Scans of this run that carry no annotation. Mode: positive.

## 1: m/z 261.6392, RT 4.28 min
TOP [> 70 %]: [244.938]
HIGH [30–70 %]: [97.990; 142.977; 151.073; 169.076; 170.961; 178.945; 178.968; 189.048; 200.929; 205.132; 217.985; 218.932; 236.944]
MID [10–30 %]: [164.973; 197.911; 201.922; 212.917; 213.161; 223.048; 237.936; 245.933]

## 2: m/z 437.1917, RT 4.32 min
TOP [> 70 %]: [437.189]
HIGH [30–70 %]: [191.977; 235.882; 265.033; 274.269; 280.870; 297.938; 303.124; 311.878; 320.116; 327.856; 330.917; 337.959; 342.018; 368.882; 375.215; 378.196; 416.309]
MID [10–30 %]: [329.320; 336.910; 341.974; 378.877]

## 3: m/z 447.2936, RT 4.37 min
TOP [> 70 %]: [447.293]
HIGH [30–70 %]: [362.840]
MID [10–30 %]: [133.104; 139.029; 201.004; 222.914; 237.148; 245.038; 256.872; 257.165; 259.986; 268.251; 296.169; 299.065; 301.861; 325.006; 331.203; 337.244; 344.317; 366.879; 428.161; 432.820]

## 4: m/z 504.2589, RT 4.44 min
TOP [> 70 %]: [504.262]
HIGH [30–70 %]: [120.051; 240.989; 316.918; 319.934; 330.270; 332.881; 348.943; 359.868; 367.134; 372.830; 383.260; 398.847; 403.895; 414.792; 425.830; 444.844; 446.890; 451.205; 468.237; 486.304; 488.801]

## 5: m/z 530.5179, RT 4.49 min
TOP [> 70 %]: [437.181]
HIGH [30–70 %]: [135.047; 244.995; 270.962; 400.389; 422.864; 438.233; 460.360; 460.834; 506.810]
MID [10–30 %]: [387.990; 413.311; 413.368; 414.906; 419.085; 436.868; 442.472; 443.989; 462.668; 480.479; 507.791; 510.821]

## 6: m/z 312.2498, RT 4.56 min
TOP [> 70 %]: [294.918]
HIGH [30–70 %]: [49.053; 137.096; 180.997; 199.111; 254.902; 258.897; 267.102; 276.905; 290.891; 296.960; 312.248]
MID [10–30 %]: [158.924; 159.062; 160.984; 212.224; 234.960; 240.936; 242.919; 246.904; 272.972; 296.933]

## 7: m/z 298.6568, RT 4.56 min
TOP [> 70 %]: [130.998; 221.915; 235.128; 253.136; 271.152; 273.923]
HIGH [30–70 %]: [49.000; 111.045; 149.012; 162.938; 172.008; 190.083; 196.111; 200.083; 203.096; 204.920; 213.943; 214.928; 253.108; 266.943; 280.896; 284.290]

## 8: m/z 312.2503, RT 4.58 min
TOP [> 70 %]: [312.246]
HIGH [30–70 %]: [212.932; 272.887; 276.900; 294.914]
MID [10–30 %]: [149.053; 153.054; 160.992; 174.897; 184.968; 185.910; 192.915; 211.908; 222.914; 224.911; 230.252; 232.900; 242.944; 260.952; 269.925; 274.127; 286.945]

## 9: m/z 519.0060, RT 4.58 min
TOP [> 70 %]: [348.901; 399.116; 415.408; 424.485; 498.498]
HIGH [30–70 %]: [104.107; 135.047; 224.899; 395.485; 398.930; 409.152; 413.088; 416.357; 433.970; 436.473; 451.495; 456.804; 478.706; 498.573; 507.498; 510.286; 516.482]

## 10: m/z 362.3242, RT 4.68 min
TOP [> 70 %]: [300.289]
HIGH [30–70 %]: [48.001; 256.269; 268.920; 362.323]
MID [10–30 %]: [67.965; 132.102; 146.134; 149.034; 190.006; 190.970; 228.893; 234.994; 237.105; 258.005; 282.903; 292.906; 302.892; 303.186; 309.099; 338.920; 343.005]

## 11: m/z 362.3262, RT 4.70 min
TOP [> 70 %]: [300.285]
HIGH [30–70 %]: [146.115; 301.289; 362.328]
MID [10–30 %]: [69.054; 105.069; 132.099; 184.906; 228.192; 228.875; 236.905; 255.118; 256.261; 270.281; 272.871; 276.933; 288.930; 298.357; 305.859; 313.904; 338.376; 350.196]

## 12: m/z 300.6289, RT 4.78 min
TOP [> 70 %]: [244.129; 253.133]
HIGH [30–70 %]: [206.077; 225.917; 252.109; 258.283; 284.294; 285.295]
MID [10–30 %]: [140.105; 184.076; 190.091; 192.054; 213.181; 224.123; 233.879; 237.123; 243.735; 262.141; 270.921; 275.251; 295.198]

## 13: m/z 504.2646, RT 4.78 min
TOP [> 70 %]: [504.263]
HIGH [30–70 %]: [323.852; 447.457]
MID [10–30 %]: [195.079; 218.932; 254.890; 273.847; 285.179; 288.318; 312.159; 319.187; 322.129; 338.855; 359.246; 370.801; 381.218; 388.891; 420.009; 420.899; 429.021; 466.195; 502.395]

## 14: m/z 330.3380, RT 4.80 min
TOP [> 70 %]: [330.334]
HIGH [30–70 %]: [106.088; 150.065; 155.997; 175.959; 201.080; 247.063; 289.126; 312.315]
MID [10–30 %]: [102.093; 107.084; 115.965; 172.115; 185.060; 217.073; 233.894; 245.904; 263.904; 264.900; 268.310; 290.908; 313.207]

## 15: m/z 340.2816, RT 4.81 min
TOP [> 70 %]: [340.279]
HIGH [30–70 %]: [117.075; 166.959; 192.225; 206.904; 214.960; 215.015; 219.091; 221.098; 233.101; 235.051; 252.909; 256.314; 288.893; 294.914; 295.194; 299.216; 300.291; 307.234; 331.213]
MID [10–30 %]: [179.105; 296.097]

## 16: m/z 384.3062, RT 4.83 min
TOP [> 70 %]: [384.304]
HIGH [30–70 %]: [161.022; 186.119; 219.079; 245.132; 279.220; 285.999; 286.935; 290.897; 290.969; 303.193; 305.198; 308.906; 313.189; 313.214; 317.878; 330.389; 336.870; 341.169; 341.232; 366.901; 367.168]

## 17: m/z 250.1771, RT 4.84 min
TOP [> 70 %]: [216.940; 234.950]
HIGH [30–70 %]: [78.895; 130.040; 130.998; 132.009; 150.011; 156.972; 159.951; 165.052; 167.069; 173.931; 180.922; 182.928; 188.853; 191.941; 198.926]
MID [10–30 %]: [131.058; 160.906; 202.917; 223.928; 233.973]

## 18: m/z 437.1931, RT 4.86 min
TOP [> 70 %]: [437.195]
MID [10–30 %]: [149.133; 303.119; 328.321; 329.012; 329.323; 336.921; 339.892; 341.175; 405.427]
LOW [≤ 10 %]: [233.866; 238.940; 265.087; 280.889; 302.902; 307.251; 314.810; 314.941; 316.216; 325.289; 395.200; 434.435]

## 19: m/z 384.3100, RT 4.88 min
TOP [> 70 %]: [384.305]
HIGH [30–70 %]: [171.062; 195.065; 251.992; 259.118; 273.883; 288.886; 295.193; 299.932; 300.905; 307.984; 313.204; 318.839; 319.892; 323.928; 331.214; 336.881; 340.916; 361.871; 362.382; 366.833]
MID [10–30 %]: [154.948]

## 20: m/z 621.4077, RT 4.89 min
TOP [> 70 %]: [621.405]
HIGH [30–70 %]: [102.073; 155.061; 242.108; 288.930; 351.914; 370.955; 381.129; 408.807; 437.188; 438.186; 472.836; 476.320; 476.832; 490.898; 505.763; 542.801; 565.082; 584.167]
MID [10–30 %]: [479.250; 521.004; 534.965]

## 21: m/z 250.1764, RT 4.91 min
TOP [> 70 %]: [198.931; 234.950]
HIGH [30–70 %]: [138.045; 138.961]
MID [10–30 %]: [118.999; 131.001; 131.085; 140.921; 149.143; 167.026; 185.033; 194.901; 213.914; 216.938; 216.946; 216.955; 230.932; 232.925; 238.943; 247.082]
LOW [≤ 10 %]: [247.313]

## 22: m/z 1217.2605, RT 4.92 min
TOP [> 70 %]: [296.257]
MID [10–30 %]: [297.257; 297.283; 665.251; 1076.034]
LOW [≤ 10 %]: [296.101; 296.782; 298.271; 298.794; 299.161; 299.237; 362.227; 554.082; 790.178; 888.682; 908.835; 989.582; 1028.544; 1052.178; 1082.117; 1108.016; 1125.657]

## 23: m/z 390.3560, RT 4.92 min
TOP [> 70 %]: [284.297; 328.319]
HIGH [30–70 %]: [149.022; 186.896; 263.135; 274.275; 307.890; 311.039; 316.896; 329.322; 390.359]
MID [10–30 %]: [116.083; 132.103; 161.204; 198.956; 231.192; 286.925; 309.144; 330.924; 340.391; 361.852; 372.335]

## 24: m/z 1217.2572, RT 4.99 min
TOP [> 70 %]: [296.255]
MID [10–30 %]: [297.257; 943.973; 1095.505; 1137.211]
LOW [≤ 10 %]: [77.081; 211.868; 256.130; 296.340; 298.251; 310.177; 628.343; 945.596; 976.343; 1013.570; 1014.527; 1043.055; 1067.238; 1069.552; 1073.589; 1091.809; 1152.737]

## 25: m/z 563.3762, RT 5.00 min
TOP [> 70 %]: [563.375]
MID [10–30 %]: [226.958; 260.972; 296.237; 358.391; 372.876; 427.852; 441.799; 442.778; 446.003; 540.634]
LOW [≤ 10 %]: [340.262; 353.834; 394.829; 403.288; 404.483; 426.220; 459.328; 459.878; 466.006; 484.682; 521.135]

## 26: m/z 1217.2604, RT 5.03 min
TOP [> 70 %]: [296.254]
MID [10–30 %]: [126.051; 298.298; 301.146; 578.297; 680.687; 868.260; 1098.079; 1112.521; 1119.178]
LOW [≤ 10 %]: [296.217; 297.255; 298.265; 528.896; 648.732; 943.964; 1029.257; 1042.116; 1052.692; 1087.493; 1153.485; 1182.496]

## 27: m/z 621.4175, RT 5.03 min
TOP [> 70 %]: [437.183; 621.421]
HIGH [30–70 %]: [176.070; 208.241; 295.208; 296.268; 393.801; 430.852; 431.215; 438.840; 478.845; 486.672; 487.901; 518.763; 531.149; 550.128; 557.133; 583.253]
MID [10–30 %]: [340.291; 397.231; 600.304; 619.410]

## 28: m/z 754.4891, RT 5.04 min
TOP [> 70 %]: [340.278]
MID [10–30 %]: [135.017; 135.052; 184.071; 311.256; 339.034; 341.018; 341.286; 342.302; 437.194; 463.951; 465.207; 478.331; 561.824; 572.753; 577.092; 583.052; 590.742; 597.733; 659.884; 711.950; 754.498]

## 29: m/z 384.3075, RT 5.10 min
TOP [> 70 %]: [384.310]
MID [10–30 %]: [219.100; 286.925; 295.187; 303.099; 309.907; 313.203; 331.202; 333.389; 353.894; 364.923]
LOW [≤ 10 %]: [140.178; 207.055; 214.933; 221.923; 278.225; 296.861; 319.237; 336.888; 341.169; 353.411; 369.846]

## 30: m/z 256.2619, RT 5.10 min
TOP [> 70 %]: [256.263]
MID [10–30 %]: [112.026; 135.082; 135.119; 176.939; 181.984; 191.055; 194.909; 200.004; 201.978; 202.218; 203.939; 205.179; 206.100; 207.012; 209.953; 218.888; 236.946; 237.932; 252.950; 254.241]
LOW [≤ 10 %]: [188.026]

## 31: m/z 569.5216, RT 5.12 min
TOP [> 70 %]: [296.255]
MID [10–30 %]: [362.863; 386.471; 396.875; 475.969; 510.336]
LOW [≤ 10 %]: [262.764; 297.258; 297.303; 298.261; 298.938; 302.138; 312.877; 346.902; 359.868; 422.852; 423.216; 462.809; 470.858; 511.127; 525.248; 549.168]

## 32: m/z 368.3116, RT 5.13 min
TOP [> 70 %]: [352.317]
HIGH [30–70 %]: [110.976; 118.089; 146.859; 167.018; 216.909; 219.091; 241.140; 268.926; 270.860; 281.834; 282.248; 289.840; 290.098; 300.870; 316.910]
MID [10–30 %]: [85.993; 89.056; 230.201; 270.909; 334.294; 353.322]

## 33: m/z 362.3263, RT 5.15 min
TOP [> 70 %]: [300.288]
HIGH [30–70 %]: [256.264; 362.327]
MID [10–30 %]: [132.101; 146.118; 212.242; 257.267; 301.292]
LOW [≤ 10 %]: [88.088; 95.130; 102.089; 103.096; 105.144; 178.203; 194.133; 238.250; 268.913; 270.880; 302.297; 330.385; 344.315; 345.338]

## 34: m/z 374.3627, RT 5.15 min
TOP [> 70 %]: [312.324]
HIGH [30–70 %]: [153.917]
MID [10–30 %]: [97.989; 107.095; 134.941; 150.113; 180.946; 231.092; 236.903; 270.919; 276.904; 286.312; 288.889; 294.303; 313.324; 314.109; 316.900; 324.060; 336.884; 336.910; 354.878; 374.359]

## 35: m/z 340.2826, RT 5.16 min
TOP [> 70 %]: [340.281]
MID [10–30 %]: [193.164]
LOW [≤ 10 %]: [115.035; 186.922; 212.926; 221.112; 243.956; 253.143; 254.912; 263.926; 264.909; 269.928; 275.848; 279.065; 292.943; 295.197; 296.251; 299.911; 302.895; 305.942; 314.927; 325.867]

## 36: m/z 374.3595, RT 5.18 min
TOP [> 70 %]: [312.323; 313.332; 354.885; 374.365]
HIGH [30–70 %]: [119.089; 132.103; 194.909; 204.928; 211.952; 215.984; 222.905; 232.915; 245.864; 271.922; 286.269; 291.929; 300.149; 312.380; 313.202; 341.231; 355.892; 356.354]

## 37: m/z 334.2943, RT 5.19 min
TOP [> 70 %]: [242.246]
HIGH [30–70 %]: [286.272]
MID [10–30 %]: [104.072; 132.103; 162.111; 243.250; 334.293]
LOW [≤ 10 %]: [47.014; 102.089; 103.060; 105.075; 112.117; 149.014; 200.077; 210.218; 214.246; 230.922; 240.884; 246.238; 254.260; 287.276; 332.345]

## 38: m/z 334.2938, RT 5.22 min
TOP [> 70 %]: [242.245]
MID [10–30 %]: [100.113; 104.082; 122.104; 124.110; 132.100; 135.033; 190.901; 212.915; 224.893; 239.959; 245.755; 247.930; 254.253; 256.980; 257.960; 258.901; 286.272; 290.891; 300.901; 332.329; 334.294]

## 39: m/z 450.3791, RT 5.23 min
TOP [> 70 %]: [344.316]
MID [10–30 %]: [100.085; 106.062; 133.060; 177.135; 187.144; 190.140; 213.144; 230.219; 265.188; 285.062; 300.289; 341.245; 344.349; 345.319; 360.842; 368.885; 382.311; 385.073; 386.346; 427.371; 450.376]

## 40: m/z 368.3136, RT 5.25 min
TOP [> 70 %]: [368.308]
HIGH [30–70 %]: [204.929; 234.902; 254.880; 301.896; 313.186]
MID [10–30 %]: [216.921; 218.923; 248.927; 272.267; 313.834; 332.870; 348.932; 352.332; 353.165; 355.820; 355.978; 359.201; 359.250]
LOW [≤ 10 %]: [297.904; 306.907; 314.296]

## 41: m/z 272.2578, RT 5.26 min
TOP [> 70 %]: [254.245]
HIGH [30–70 %]: [91.054; 124.088; 134.941; 140.914; 164.953; 170.964; 191.977; 197.998; 204.935; 216.959; 222.938; 230.929; 234.963; 239.937; 255.253; 265.111]
MID [10–30 %]: [107.086; 112.986; 145.068; 149.009; 212.236]

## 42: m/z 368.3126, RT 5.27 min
TOP [> 70 %]: [368.315]
HIGH [30–70 %]: [116.049; 123.057; 161.131; 178.966; 199.909; 209.049; 227.085; 273.124; 288.764; 297.894; 299.210; 299.922; 317.201]
MID [10–30 %]: [214.916; 259.096; 268.264; 294.334; 317.850]

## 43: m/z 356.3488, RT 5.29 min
TOP [> 70 %]: [356.351]
HIGH [30–70 %]: [106.086; 116.002; 133.005; 181.978; 206.924; 212.916; 248.936; 280.077; 281.200; 290.890; 299.895; 313.196; 320.336; 328.205; 331.208; 336.319; 338.338]
MID [10–30 %]: [200.204; 251.125; 340.336; 354.326]

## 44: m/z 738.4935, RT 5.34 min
TOP [> 70 %]: [437.194]
MID [10–30 %]: [294.822; 438.201; 439.198]
LOW [≤ 10 %]: [181.085; 324.284; 359.251; 361.270; 361.924; 415.441; 437.109; 493.736; 510.268; 529.904; 573.744; 579.552; 579.739; 591.386; 604.728; 605.721; 607.161; 644.717]

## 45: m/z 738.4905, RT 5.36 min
TOP [> 70 %]: [437.192]
MID [10–30 %]: [435.140; 438.198; 439.207]
LOW [≤ 10 %]: [124.884; 150.062; 184.071; 185.068; 212.065; 241.731; 316.677; 324.287; 359.254; 379.407; 431.984; 436.839; 437.858; 440.200; 565.730; 618.763; 628.712; 651.751]

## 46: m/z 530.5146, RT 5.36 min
TOP [> 70 %]: [437.191]
MID [10–30 %]: [245.157; 313.197; 328.011; 361.860; 367.858; 370.871; 392.915; 402.837; 416.171; 436.398; 438.195; 452.503; 471.160; 489.502; 493.356; 497.287; 498.507; 508.791]
LOW [≤ 10 %]: [437.300; 439.205; 456.817]

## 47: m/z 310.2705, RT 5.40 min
TOP [> 70 %]: [258.902; 276.909]
HIGH [30–70 %]: [162.117; 183.069; 210.925; 234.964; 237.090; 240.884; 260.930; 270.910; 291.920; 294.914]
MID [10–30 %]: [126.132; 134.941; 144.956; 163.905; 198.928; 200.928; 239.029; 240.921; 288.920; 295.913]

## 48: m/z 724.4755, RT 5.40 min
TOP [> 70 %]: [437.193]
MID [10–30 %]: [438.196; 439.199]
LOW [≤ 10 %]: [261.280; 299.251; 310.270; 354.901; 419.175; 437.086; 437.306; 437.833; 437.866; 438.240; 438.247; 438.678; 438.720; 440.200; 441.323; 495.191; 610.754; 652.350; 680.403]

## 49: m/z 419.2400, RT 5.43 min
TOP [> 70 %]: [419.239]
HIGH [30–70 %]: [312.321; 356.352; 357.357]
MID [10–30 %]: [83.047; 131.106; 143.070; 216.974; 225.001; 269.308; 275.855; 283.121; 299.192; 306.908; 309.193; 325.099; 335.163; 341.235; 343.042; 363.219; 400.763; 417.336]

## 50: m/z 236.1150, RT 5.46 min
TOP [> 70 %]: [130.999; 216.940]
HIGH [30–70 %]: [116.002; 123.075; 135.077; 140.984; 142.996; 149.012; 149.038; 150.972; 158.992; 165.920; 184.974; 189.040; 189.968; 192.937; 200.200; 200.919; 202.949; 212.926; 212.970; 219.168]

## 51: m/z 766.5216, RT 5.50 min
TOP [> 70 %]: [437.192]
HIGH [30–70 %]: [184.076]
MID [10–30 %]: [226.962; 288.916; 298.769; 349.237; 417.051; 437.244; 438.193; 438.269; 470.827; 538.762; 554.208; 564.358; 568.747; 572.115; 579.139; 585.287; 624.753; 669.751; 688.686; 746.989]

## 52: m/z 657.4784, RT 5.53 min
TOP [> 70 %]: [437.188]
HIGH [30–70 %]: [115.073; 117.097; 123.061; 167.054; 240.128; 251.188; 282.184; 402.217; 409.281; 446.838; 471.220; 486.803; 492.189; 501.401; 559.126; 561.103; 563.158; 587.281; 614.100; 619.535; 621.233]

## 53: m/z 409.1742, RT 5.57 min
TOP [> 70 %]: [409.175]
HIGH [30–70 %]: [110.974; 136.073; 139.028; 164.141; 177.127; 236.912; 242.966; 271.217; 289.194; 293.100; 296.104; 310.916; 314.295; 322.308; 325.899; 349.169; 358.925; 360.238; 370.855; 394.378; 395.208]

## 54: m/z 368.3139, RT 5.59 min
TOP [> 70 %]: [368.315]
HIGH [30–70 %]: [120.086]
MID [10–30 %]: [112.041; 123.112; 128.980; 155.939; 179.145; 216.880; 232.931; 234.902; 236.906; 240.113; 255.878; 256.885; 274.859; 275.129; 293.768; 295.082; 315.178; 330.154; 336.837; 366.193]

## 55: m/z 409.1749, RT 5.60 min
TOP [> 70 %]: [163.152; 224.908; 226.249; 251.907; 261.933; 310.916; 335.863; 341.235; 361.958]
HIGH [30–70 %]: [108.083; 140.145; 244.002; 264.901; 291.892; 310.849; 323.155; 329.164; 334.872; 336.914; 349.221; 350.881; 352.866]

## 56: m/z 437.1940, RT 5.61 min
TOP [> 70 %]: [437.193]
MID [10–30 %]: [303.119]
LOW [≤ 10 %]: [133.076; 169.042; 190.025; 193.944; 231.098; 235.018; 245.107; 259.090; 289.055; 301.906; 304.139; 305.118; 318.960; 328.326; 329.326; 344.144; 351.157; 372.341; 383.891; 387.003]

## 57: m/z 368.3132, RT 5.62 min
TOP [> 70 %]: [368.309]
MID [10–30 %]: [96.079; 182.972; 226.980; 233.119; 241.891; 241.929; 263.252; 289.187; 292.926; 311.186; 321.766; 322.308; 357.134; 357.702; 359.246]
LOW [≤ 10 %]: [207.072; 214.948; 227.079; 254.868; 311.148; 364.202]

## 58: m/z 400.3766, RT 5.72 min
TOP [> 70 %]: [338.343]
HIGH [30–70 %]: [382.358; 400.378]
MID [10–30 %]: [85.114; 131.021; 132.098; 170.961; 194.199; 216.821; 256.263; 270.939; 292.725; 312.317; 323.401; 326.938; 332.057; 332.899; 336.330; 339.344; 339.939; 341.183; 383.170]

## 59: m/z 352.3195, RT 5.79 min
TOP [> 70 %]: [106.087; 117.067; 131.005; 133.032; 294.859; 316.946; 348.278]
HIGH [30–70 %]: [82.891; 125.936; 162.969; 212.914; 240.100; 258.887; 278.076; 294.907; 302.272; 302.836; 323.881; 336.184; 336.362; 338.335; 341.184]

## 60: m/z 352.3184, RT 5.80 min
TOP [> 70 %]: [102.089; 106.084; 116.105; 141.072; 152.104; 174.805; 179.981; 195.018; 222.920; 248.155; 248.949; 259.909; 322.894; 334.308; 336.318; 338.349; 338.375; 348.070; 352.317]
HIGH [30–70 %]: [222.899; 278.289; 312.321]

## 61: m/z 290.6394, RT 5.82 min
TOP [> 70 %]: [135.087; 184.075; 240.104]
HIGH [30–70 %]: [98.980; 117.075; 147.037; 149.131; 177.095; 180.957; 181.013; 185.014; 185.075; 192.952; 197.157; 211.920; 214.907; 228.977; 229.956; 230.932; 245.079; 262.922; 270.209]

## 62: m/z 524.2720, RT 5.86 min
TOP [> 70 %]: [481.229]
HIGH [30–70 %]: [104.113; 110.071; 120.961; 133.010; 184.065; 195.003; 241.190; 300.884; 306.854; 313.253; 338.295; 339.002; 361.268; 366.292; 383.260; 461.206; 463.815; 479.222; 481.902; 522.453]
MID [10–30 %]: [313.087]

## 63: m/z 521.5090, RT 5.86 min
TOP [> 70 %]: [184.071; 507.506]
HIGH [30–70 %]: [479.215; 481.227]
MID [10–30 %]: [105.107; 256.038; 287.074; 386.827; 386.996; 388.878; 392.895; 395.478; 399.145; 402.790; 439.235; 450.876; 480.227; 482.238; 489.480; 501.411; 502.155; 519.307]

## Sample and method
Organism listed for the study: Bryozoan and Tunicates
MS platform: maXis
Preparation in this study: Invertebrate extracts analysed by UPLC-MS/MS on a maXis instrument.
Study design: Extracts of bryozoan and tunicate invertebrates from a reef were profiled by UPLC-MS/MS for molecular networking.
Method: UPLC-MS/MS, maXis
Material: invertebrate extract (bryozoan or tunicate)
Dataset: Moorea Reef Invertebrate Interactions UPLC MS/MS
